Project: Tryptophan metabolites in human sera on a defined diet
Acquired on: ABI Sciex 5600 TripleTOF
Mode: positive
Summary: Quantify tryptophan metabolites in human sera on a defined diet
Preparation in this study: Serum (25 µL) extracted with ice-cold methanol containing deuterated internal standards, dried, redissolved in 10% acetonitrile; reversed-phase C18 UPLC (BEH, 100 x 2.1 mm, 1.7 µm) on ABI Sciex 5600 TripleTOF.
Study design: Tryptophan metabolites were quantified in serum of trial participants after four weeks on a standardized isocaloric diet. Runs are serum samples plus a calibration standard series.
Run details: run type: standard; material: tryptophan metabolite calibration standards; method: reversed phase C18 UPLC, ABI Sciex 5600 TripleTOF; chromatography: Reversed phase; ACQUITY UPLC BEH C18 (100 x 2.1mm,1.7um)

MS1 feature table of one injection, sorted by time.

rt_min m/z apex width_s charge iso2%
17.17 391.335 3.2e4 16 1 7
17.17 279.193 5.1e3 16 1 -
17.17 149.038 4.1e3 23 1 -
17.17 261.180 3.8e3 18 1 -
17.17 113.143 1.9e3 16 1 -
17.17 351.295 9.5e2 9 1 -
17.17 412.012 5.9e2 23 - -
17.17 283.298 5.6e2 21 1 -
17.17 332.157 4.9e2 28 1 54
17.17 371.363 4.8e2 34 1 -
17.17 317.146 4.8e2 37 1 -
17.17 265.284 4.5e2 9 - -
17.17 367.345 3.0e2 23 - -
17.17 475.299 2.5e2 23 - -
17.17 390.097 2.3e2 18 - -
17.21 413.319 6.1e4 16 1 6
17.21 436.399 2.9e3 21 1 9
17.21 429.296 2.0e3 21 1 13
17.21 167.052 1.2e3 21 1 -
17.21 419.368 4.1e2 44 - -
17.21 241.281 2.8e2 44 - -
17.21 481.318 2.6e2 21 - -
17.33 383.342 2.5e2 32 - -
17.56 270.311 2.0e3 9 - -
17.56 427.301 6.4e2 11 1 -
17.56 69.999 3.3e2 11 - -
17.60 150.143 5.7e2 9 - -
17.60 219.199 4.7e2 23 - -
17.60 236.196 3.9e2 46 - -
17.60 136.075 3.5e2 23 - -
17.60 336.170 2.5e2 25 - -
17.60 97.962 2.4e2 21 - -
17.63 61.045 2.6e2 11 - -
17.79 313.312 6.4e2 12 - -
17.79 331.325 3.0e2 9 - -
17.94 261.168 6.9e2 23 - -
17.94 69.999 3.4e2 14 - -
17.94 84.003 2.8e2 14 - -
17.94 301.178 2.4e2 21 - -
17.98 413.320 7.0e3 9 1 -
